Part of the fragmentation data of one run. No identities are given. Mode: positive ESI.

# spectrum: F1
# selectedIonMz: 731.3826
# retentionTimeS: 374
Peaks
194.9855,"1"
195.0662,"1"
211.0619,"2"
299.0992,"1"
464.2347,"1"
511.1925,"1"
520.2983,"7"
521.3005,"2"
522.2996,"1"
537.2999,"1"
567.2601,"1"
658.3123,"1"
675.3187,"4"
676.3219,"2"
677.3179,"1"
714.3785,"7"
715.3818,"3"
716.3782,"1"
731.3821,"100"
$$$$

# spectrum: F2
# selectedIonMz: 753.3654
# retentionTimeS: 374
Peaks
558.2786,"1"
559.2815,"1"
753.3643,"100"
$$$$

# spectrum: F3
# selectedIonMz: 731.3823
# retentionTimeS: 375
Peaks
194.9846,"3"
195.0654,"2"
211.0622,"2"
464.2345,"1"
505.2715,"1"
511.1918,"1"
520.2974,"7"
521.3030,"2"
522.3011,"1"
537.3004,"1"
567.2600,"1"
658.3112,"1"
675.3202,"4"
676.3204,"2"
677.3154,"1"
714.3798,"7"
715.3851,"4"
716.3803,"2"
717.3781,"1"
731.3820,"100"
$$$$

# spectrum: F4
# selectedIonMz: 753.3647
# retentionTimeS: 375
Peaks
198.9555,"1"
558.2757,"1"
559.2779,"1"
753.3643,"100"
$$$$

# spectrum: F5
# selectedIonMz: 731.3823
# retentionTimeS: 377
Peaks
145.0779,"2"
176.9710,"2"
194.9844,"61"
195.9895,"4"
211.0613,"3"
363.2418,"3"
475.2351,"2"
520.3028,"12"
522.2929,"2"
537.4837,"8"
538.4963,"3"
559.4678,"2"
560.4789,"3"
644.0095,"4"
675.3096,"4"
714.3792,"5"
715.3828,"5"
716.3776,"3"
728.3958,"2"
729.4333,"2"
729.4770,"2"
731.3818,"100"
$$$$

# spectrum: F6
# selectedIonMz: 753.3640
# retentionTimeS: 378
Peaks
184.0558,"3"
198.9581,"14"
263.1219,"4"
360.1830,"4"
437.1858,"4"
523.4625,"8"
751.4506,"3"
753.3627,"100"
$$$$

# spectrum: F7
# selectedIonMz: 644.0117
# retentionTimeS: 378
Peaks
283.2498,"24"
284.2551,"6"
311.2821,"5"
523.4700,"4"
640.5873,"3"
641.4083,"100"
641.9385,"11"
642.4137,"59"
644.0060,"9"
$$$$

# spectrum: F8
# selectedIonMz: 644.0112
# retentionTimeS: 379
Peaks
255.2202,"6"
283.2525,"25"
284.2534,"10"
311.2864,"13"
511.2487,"5"
545.4584,"5"
640.3931,"4"
641.4097,"100"
641.9364,"12"
642.4119,"38"
$$$$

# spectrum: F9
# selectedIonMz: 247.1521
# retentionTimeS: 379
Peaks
83.0297,"4"
107.0333,"10"
120.0548,"15"
124.0614,"100"
148.0644,"34"
153.0429,"4"
154.0531,"8"
165.0908,"10"
189.0945,"5"
$$$$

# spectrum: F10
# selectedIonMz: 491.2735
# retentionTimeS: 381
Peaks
105.0109,"2"
131.0589,"2"
136.0530,"2"
171.0558,"2"
229.1332,"2"
350.1765,"2"
379.1440,"13"
380.1489,"3"
488.3187,"2"
488.3700,"2"
489.3101,"7"
489.3473,"4"
491.2739,"100"
$$$$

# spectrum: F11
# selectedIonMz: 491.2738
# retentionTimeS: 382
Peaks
105.0064,"4"
129.0428,"2"
229.1377,"2"
359.1905,"3"
379.1429,"10"
380.1467,"2"
488.3151,"3"
489.3193,"11"
489.3920,"2"
491.2727,"100"
$$$$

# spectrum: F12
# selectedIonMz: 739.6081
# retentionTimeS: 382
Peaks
194.9842,"7"
198.9568,"13"
216.9681,"3"
372.3272,"2"
381.2898,"100"
382.2940,"28"
383.2990,"5"
385.2301,"7"
386.2308,"2"
423.1814,"2"
475.2395,"2"
497.2263,"1"
551.4988,"2"
552.5032,"2"
565.5151,"2"
599.4954,"1"
644.0040,"3"
736.4921,"1"
737.4012,"2"
737.4678,"2"
$$$$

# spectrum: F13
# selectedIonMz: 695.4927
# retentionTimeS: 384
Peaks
81.0372,"3"
85.0709,"2"
95.0557,"6"
109.0735,"5"
111.0896,"4"
121.0384,"2"
123.0911,"5"
137.1085,"4"
151.1257,"3"
207.1944,"3"
225.2053,"4"
232.0791,"4"
260.0789,"8"
262.0910,"6"
277.1074,"8"
278.0890,"5"
288.0759,"5"
299.2476,"14"
305.1020,"26"
306.0883,"18"
307.0862,"4"
311.2844,"7"
324.1023,"3"
372.3188,"3"
523.4691,"100"
524.4741,"45"
525.4785,"9"
551.5009,"3"
$$$$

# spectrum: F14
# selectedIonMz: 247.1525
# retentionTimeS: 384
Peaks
98.0320,"4"
107.0303,"8"
120.0543,"5"
124.0607,"100"
125.0622,"4"
148.0631,"25"
154.0530,"13"
165.0924,"10"
189.0954,"5"
$$$$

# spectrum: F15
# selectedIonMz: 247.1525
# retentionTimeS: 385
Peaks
83.0284,"5"
107.0353,"5"
120.0572,"14"
124.0617,"100"
125.0676,"6"
148.0635,"30"
153.0427,"4"
154.0533,"7"
165.0910,"10"
174.1095,"4"
189.0914,"4"
$$$$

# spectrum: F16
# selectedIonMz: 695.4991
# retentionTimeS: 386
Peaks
71.0525,"3"
81.0384,"3"
95.0572,"4"
97.0711,"3"
109.0744,"6"
123.0911,"6"
125.1063,"3"
137.1089,"3"
207.1921,"4"
225.2040,"4"
232.0819,"3"
234.0958,"3"
260.0779,"11"
262.0946,"5"
277.1059,"10"
278.0894,"5"
288.0751,"7"
299.2466,"12"
300.2506,"4"
305.1025,"26"
306.0874,"24"
307.0919,"4"
311.2827,"7"
324.0981,"4"
521.4542,"3"
523.4697,"100"
524.4738,"40"
525.4755,"6"
$$$$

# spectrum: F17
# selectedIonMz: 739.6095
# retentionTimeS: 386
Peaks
86.0659,"5"
135.0908,"6"
194.9867,"28"
198.9564,"100"
216.9706,"11"
287.1860,"6"
372.3196,"7"
381.2886,"43"
382.2917,"11"
385.2292,"12"
423.1821,"7"
475.2412,"12"
497.2265,"6"
551.5042,"6"
565.5125,"9"
599.5010,"7"
601.5097,"6"
643.9998,"17"
736.5107,"6"
737.4570,"16"
$$$$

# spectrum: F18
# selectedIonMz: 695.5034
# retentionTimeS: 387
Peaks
71.0534,"3"
95.0566,"7"
97.0731,"4"
109.0734,"4"
111.0898,"4"
123.0918,"4"
125.1070,"3"
137.1077,"4"
207.1939,"4"
225.2061,"3"
232.0834,"4"
260.0769,"15"
262.0966,"7"
277.1069,"12"
278.0938,"7"
288.0749,"7"
299.2480,"11"
300.2504,"3"
305.1026,"32"
306.0871,"27"
307.0904,"6"
311.2843,"8"
324.0966,"5"
436.2296,"3"
521.4564,"3"
523.4698,"100"
524.4734,"38"
525.4735,"8"
$$$$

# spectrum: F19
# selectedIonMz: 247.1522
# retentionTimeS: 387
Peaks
107.0339,"8"
120.0545,"14"
124.0611,"100"
125.0658,"7"
148.0640,"21"
149.0660,"4"
154.0505,"5"
165.0924,"13"
$$$$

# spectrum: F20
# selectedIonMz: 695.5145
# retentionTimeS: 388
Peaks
81.0385,"3"
83.0543,"4"
95.0570,"8"
97.0720,"3"
109.0738,"4"
111.0900,"4"
121.0380,"3"
123.0913,"6"
137.1091,"4"
207.1965,"4"
232.0808,"5"
260.0781,"16"
261.0830,"2"
262.0957,"8"
277.1070,"15"
278.0881,"6"
288.0744,"9"
299.2460,"11"
305.1026,"30"
306.0881,"25"
307.0910,"6"
311.2862,"12"
324.0975,"5"
436.2310,"4"
521.4537,"3"
523.4689,"100"
524.4730,"43"
525.4772,"7"
$$$$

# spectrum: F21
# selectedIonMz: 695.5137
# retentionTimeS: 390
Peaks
81.0383,"3"
95.0562,"10"
97.0732,"4"
109.0742,"5"
111.0910,"2"
123.0906,"3"
137.1093,"4"
151.1253,"2"
207.1933,"3"
232.0822,"7"
234.0942,"2"
260.0787,"18"
262.0920,"7"
277.1053,"12"
278.0889,"8"
279.0916,"3"
288.0756,"10"
299.2468,"12"
300.2513,"3"
305.1028,"23"
306.0880,"35"
307.0913,"10"
311.2835,"11"
436.2318,"3"
523.4696,"100"
524.4749,"46"
525.4758,"9"
551.5004,"3"
$$$$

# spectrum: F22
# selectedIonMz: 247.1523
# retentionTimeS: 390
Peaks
70.0307,"6"
98.0285,"5"
107.0336,"8"
120.0528,"7"
124.0618,"100"
125.0676,"8"
148.0637,"34"
149.0660,"5"
154.0508,"13"
165.0923,"5"
245.1146,"4"
$$$$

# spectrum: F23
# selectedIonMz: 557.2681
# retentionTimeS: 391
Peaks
263.1267,"2"
284.2582,"2"
555.2775,"2"
557.2681,"100"
$$$$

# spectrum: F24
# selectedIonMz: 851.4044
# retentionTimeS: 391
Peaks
86.0674,"2"
105.0067,"4"
169.1106,"2"
197.0652,"2"
198.9554,"1"
211.1273,"2"
338.1264,"2"
360.1846,"1"
437.1912,"3"
441.3036,"2"
523.4747,"2"
551.5034,"4"
552.5063,"2"
717.4955,"1"
739.4481,"5"
795.3352,"2"
833.4119,"2"
834.3923,"4"
835.3969,"3"
851.4056,"100"
$$$$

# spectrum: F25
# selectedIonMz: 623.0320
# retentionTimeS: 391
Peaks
125.9667,"5"
269.9240,"4"
287.9349,"4"
289.9314,"6"
290.9174,"4"
291.9251,"5"
329.9495,"4"
331.9451,"11"
333.9412,"4"
351.9523,"8"
353.9468,"4"
393.9648,"21"
413.9719,"16"
415.9673,"13"
455.9841,"22"
457.9786,"7"
475.9907,"23"
477.9858,"35"
540.0047,"100"
541.0060,"9"
558.0159,"30"
623.0322,"87"
$$$$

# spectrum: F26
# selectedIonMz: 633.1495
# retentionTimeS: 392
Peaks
194.9848,"5"
223.0473,"2"
224.0483,"2"
225.0314,"4"
281.0372,"2"
286.9940,"2"
298.2585,"1"
299.0559,"2"
300.0487,"2"
301.0511,"3"
355.0617,"4"
356.0556,"2"
357.0558,"4"
360.0207,"1"
371.0947,"1"
494.4469,"3"
523.4696,"1"
630.4208,"2"
631.4125,"2"
631.4750,"1"
633.1498,"100"
$$$$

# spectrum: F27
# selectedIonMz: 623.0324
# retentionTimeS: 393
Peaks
269.9238,"4"
287.9354,"4"
289.9330,"7"
290.9170,"4"
291.9271,"5"
329.9479,"5"
331.9448,"13"
351.9518,"8"
353.9494,"5"
373.9576,"4"
391.9688,"4"
393.9651,"25"
395.9599,"5"
413.9715,"15"
415.9672,"14"
455.9839,"20"
457.9792,"7"
475.9896,"23"
477.9855,"41"
478.9859,"4"
540.0045,"100"
541.0054,"10"
558.0156,"31"
623.0317,"92"
$$$$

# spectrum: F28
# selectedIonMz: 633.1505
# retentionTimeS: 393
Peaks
194.9823,"2"
207.0150,"1"
223.0493,"3"
224.0471,"1"
225.0270,"1"
225.0465,"2"
227.0201,"1"
284.9977,"2"
285.9957,"1"
286.9920,"2"
299.0551,"2"
300.0566,"1"
301.0513,"3"
355.0678,"2"
356.0624,"3"
357.0598,"8"
358.0594,"1"
360.0189,"1"
361.0240,"1"
371.0957,"1"
372.0934,"1"
373.0790,"1"
375.0626,"1"
494.4523,"2"
631.4333,"1"
633.1494,"100"
$$$$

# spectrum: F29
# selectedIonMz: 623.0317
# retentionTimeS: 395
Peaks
125.9665,"4"
269.9230,"4"
289.9315,"8"
290.9166,"6"
291.9278,"4"
329.9490,"4"
331.9444,"13"
351.9526,"8"
353.9456,"5"
373.9568,"5"
393.9636,"21"
411.9752,"4"
413.9717,"16"
415.9665,"14"
455.9827,"21"
457.9787,"6"
475.9892,"22"
477.9855,"38"
540.0038,"100"
541.0062,"10"
558.0150,"31"
623.0317,"95"
$$$$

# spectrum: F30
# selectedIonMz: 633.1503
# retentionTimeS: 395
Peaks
194.9850,"2"
223.0473,"3"
224.0466,"2"
225.0303,"2"
227.0245,"2"
266.9869,"1"
268.9850,"1"
283.0417,"1"
284.9961,"2"
286.0033,"2"
286.9948,"1"
299.0491,"4"
300.0463,"1"
301.0493,"2"
355.0633,"3"
356.0608,"3"
357.0623,"7"
358.0625,"1"
359.0213,"1"
361.0193,"2"
362.0136,"1"
372.0966,"1"
373.0872,"1"
433.0811,"1"
439.3769,"1"
494.4587,"1"
631.4396,"1"
633.1490,"100"
$$$$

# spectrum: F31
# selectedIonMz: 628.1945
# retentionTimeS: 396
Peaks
73.0143,"9"
91.0275,"7"
149.0228,"7"
167.0350,"10"
223.0481,"69"
224.0504,"13"
225.0296,"21"
226.0260,"7"
266.9860,"9"
281.0397,"12"
283.2501,"12"
285.0004,"38"
285.9992,"13"
299.0508,"57"
300.0497,"7"
301.0460,"9"
303.0118,"7"
341.0066,"6"
355.0627,"100"
356.0650,"29"
357.0610,"20"
359.0190,"33"
360.0192,"7"
371.0946,"19"
372.0930,"10"
429.0830,"15"
430.0845,"7"
625.0353,"19"
$$$$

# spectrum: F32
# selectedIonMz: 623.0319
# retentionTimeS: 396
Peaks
269.9243,"4"
287.9352,"4"
289.9320,"7"
290.9156,"4"
291.9266,"4"
311.9385,"4"
329.9489,"4"
331.9445,"11"
351.9522,"8"
353.9470,"4"
373.9575,"4"
393.9641,"21"
395.9600,"4"
413.9710,"13"
415.9672,"13"
455.9832,"17"
457.9779,"7"
475.9906,"21"
477.9860,"35"
540.0038,"100"
541.0055,"10"
558.0152,"29"
623.0320,"88"
$$$$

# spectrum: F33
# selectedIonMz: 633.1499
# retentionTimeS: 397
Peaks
73.0156,"2"
91.0282,"4"
194.9872,"4"
220.1106,"2"
223.0473,"4"
224.0485,"2"
225.0345,"4"
226.0470,"2"
283.0406,"2"
285.0013,"3"
286.0051,"2"
286.9949,"3"
298.2669,"2"
299.0511,"3"
301.0486,"3"
355.0596,"3"
356.0663,"6"
357.0627,"12"
358.0656,"3"
359.0235,"3"
361.0188,"2"
439.3797,"3"
494.4386,"2"
630.3278,"2"
630.4136,"2"
631.4338,"3"
631.4889,"3"
633.1498,"100"
$$$$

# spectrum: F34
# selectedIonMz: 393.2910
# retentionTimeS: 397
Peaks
149.0020,"5"
391.1870,"9"
391.2747,"19"
393.2917,"100"
$$$$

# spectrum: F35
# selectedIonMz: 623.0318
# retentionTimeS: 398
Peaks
125.9662,"4"
269.9244,"5"
287.9368,"5"
289.9319,"7"
290.9163,"5"
291.9280,"4"
311.9378,"4"
331.9444,"14"
333.9407,"4"
351.9522,"9"
353.9484,"6"
373.9576,"4"
391.9688,"5"
393.9645,"23"
395.9605,"4"
413.9713,"15"
415.9666,"15"
455.9829,"21"
457.9792,"7"
475.9910,"22"
477.9863,"38"
478.9817,"5"
540.0047,"100"
541.0080,"9"
558.0156,"33"
620.4115,"6"
620.9143,"5"
623.0321,"89"
$$$$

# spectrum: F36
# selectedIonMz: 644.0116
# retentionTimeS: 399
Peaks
105.0045,"11"
106.0146,"2"
133.0603,"3"
194.9829,"3"
196.0755,"4"
224.0801,"6"
255.2170,"8"
270.0853,"4"
283.2528,"20"
284.2613,"4"
311.2825,"5"
523.4650,"6"
641.3248,"3"
641.4565,"3"
641.5933,"4"
641.9534,"3"
642.4243,"100"
644.0132,"6"
$$$$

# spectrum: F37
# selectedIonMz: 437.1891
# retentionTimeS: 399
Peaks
86.0650,"4"
184.8673,"5"
211.1259,"5"
229.1409,"17"
393.2916,"11"
394.2946,"9"
395.1603,"5"
435.1883,"5"
435.3082,"5"
437.1878,"100"
$$$$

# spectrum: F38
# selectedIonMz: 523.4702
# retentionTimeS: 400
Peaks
67.0201,"5"
81.0404,"10"
83.0552,"10"
85.0703,"11"
95.0566,"28"
97.0741,"5"
99.0524,"5"
109.0729,"21"
111.0878,"8"
119.0611,"10"
123.0904,"9"
137.1134,"8"
145.0759,"6"
159.0979,"5"
171.0421,"5"
185.1137,"5"
195.0896,"5"
207.1937,"8"
225.2028,"4"
521.3824,"7"
521.4513,"9"
523.4684,"100"
$$$$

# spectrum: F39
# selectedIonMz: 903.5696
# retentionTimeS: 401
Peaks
523.4738,"9"
524.4771,"4"
530.3358,"3"
739.4528,"9"
740.4538,"3"
845.5314,"2"
846.5489,"2"
901.5465,"3"
903.5684,"100"
$$$$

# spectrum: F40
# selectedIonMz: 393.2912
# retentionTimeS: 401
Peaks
149.0007,"8"
195.0379,"2"
374.1863,"2"
391.1954,"4"
391.2737,"26"
393.2896,"100"
$$$$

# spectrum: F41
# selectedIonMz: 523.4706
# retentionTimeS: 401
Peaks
71.0514,"8"
81.0397,"16"
85.0708,"17"
95.0562,"21"
96.0603,"7"
97.0723,"15"
109.0743,"15"
123.0898,"12"
124.0954,"6"
125.1070,"8"
137.1096,"10"
145.0774,"8"
151.1265,"12"
159.0925,"12"
213.1097,"6"
225.2073,"6"
520.3608,"7"
521.3698,"8"
523.4670,"100"
$$$$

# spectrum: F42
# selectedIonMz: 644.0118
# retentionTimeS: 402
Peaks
194.9840,"5"
206.0618,"5"
255.2204,"8"
270.0846,"13"
271.0681,"6"
283.2523,"34"
284.2556,"11"
311.2894,"7"
312.2861,"7"
393.2914,"4"
523.4671,"17"
524.4692,"12"
545.4408,"5"
640.5890,"10"
641.5898,"6"
642.4218,"100"
$$$$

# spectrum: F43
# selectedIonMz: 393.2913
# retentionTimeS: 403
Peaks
149.0009,"53"
150.0025,"5"
195.0827,"2"
227.0242,"2"
374.1857,"3"
391.1680,"3"
391.2750,"47"
393.2901,"100"
$$$$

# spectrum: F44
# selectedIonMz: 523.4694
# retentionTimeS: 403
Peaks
81.0380,"18"
83.0560,"7"
95.0563,"36"
109.0740,"24"
111.0884,"9"
119.0592,"6"
123.0184,"4"
123.0905,"12"
125.1097,"6"
133.0788,"5"
137.1090,"21"
169.1135,"5"
207.1980,"10"
225.0295,"4"
226.2083,"5"
237.0933,"5"
268.2843,"5"
283.2517,"7"
520.3750,"9"
521.3781,"13"
523.4672,"100"
$$$$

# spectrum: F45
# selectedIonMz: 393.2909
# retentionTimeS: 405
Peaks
149.0013,"100"
150.0045,"15"
391.1837,"6"
391.2744,"38"
393.2908,"64"
$$$$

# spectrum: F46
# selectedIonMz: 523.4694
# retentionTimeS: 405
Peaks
67.0228,"6"
81.0404,"17"
83.0551,"10"
85.0685,"8"
95.0563,"22"
97.0724,"12"
109.0744,"26"
111.0896,"6"
123.0904,"16"
137.1066,"8"
151.1266,"12"
207.1939,"10"
374.2412,"6"
521.3823,"8"
523.4711,"100"
$$$$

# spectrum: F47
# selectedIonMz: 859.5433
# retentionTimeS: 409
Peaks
523.4681,"1"
631.3336,"1"
632.4555,"1"
739.4513,"2"
859.5416,"100"
$$$$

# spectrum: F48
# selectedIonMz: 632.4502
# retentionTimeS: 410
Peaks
183.1305,"1"
240.0739,"1"
377.2584,"1"
408.1925,"1"
503.2920,"1"
509.4485,"1"
520.3226,"9"
521.3210,"3"
522.3347,"4"
523.3478,"1"
534.3398,"1"
535.3423,"1"
588.2855,"1"
630.4344,"1"
632.4493,"100"
$$$$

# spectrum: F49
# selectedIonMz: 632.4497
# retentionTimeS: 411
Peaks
240.0683,"1"
305.1618,"1"
408.1931,"1"
476.3340,"1"
494.4673,"1"
503.2929,"1"
505.3122,"1"
508.4054,"1"
509.3978,"1"
520.3221,"11"
521.3242,"4"
522.3370,"4"
523.3402,"2"
534.3372,"1"
535.3403,"1"
632.4494,"100"
$$$$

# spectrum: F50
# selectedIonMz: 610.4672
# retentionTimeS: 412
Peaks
149.0372,"20"
151.0524,"9"
161.0379,"10"
163.0553,"12"
166.0656,"46"
178.0655,"13"
181.0301,"13"
194.0634,"28"
206.0649,"19"
207.0497,"12"
210.0607,"9"
212.0754,"37"
220.0454,"34"
221.0273,"53"
222.0314,"13"
222.0568,"15"
223.0473,"11"
224.0750,"20"
234.0582,"13"
238.0559,"44"
239.0398,"24"
240.0729,"100"
241.0540,"19"
252.0735,"50"
253.0621,"10"
255.2165,"10"
352.2039,"9"
608.6729,"8"
$$$$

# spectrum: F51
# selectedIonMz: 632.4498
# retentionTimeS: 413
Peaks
240.0753,"1"
355.0677,"1"
408.1980,"2"
493.4248,"1"
503.2963,"1"
505.3131,"1"
508.4008,"1"
517.3083,"1"
520.3214,"11"
521.3203,"4"
522.3384,"6"
523.3395,"2"
534.3397,"1"
588.2243,"1"
630.4415,"1"
632.4493,"100"
$$$$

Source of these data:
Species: Bacillus sp.
Mass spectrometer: impact HD
Preparation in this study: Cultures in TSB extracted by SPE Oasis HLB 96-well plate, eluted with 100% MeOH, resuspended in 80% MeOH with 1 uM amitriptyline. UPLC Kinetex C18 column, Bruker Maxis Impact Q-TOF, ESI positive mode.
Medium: TSB
Material: culture extract of skin isolate
Setting: human skin isolate
Extract: SPE HLB, 100% MeOH elution
Dataset: Human Skin Microbiome Isolates
MassIVE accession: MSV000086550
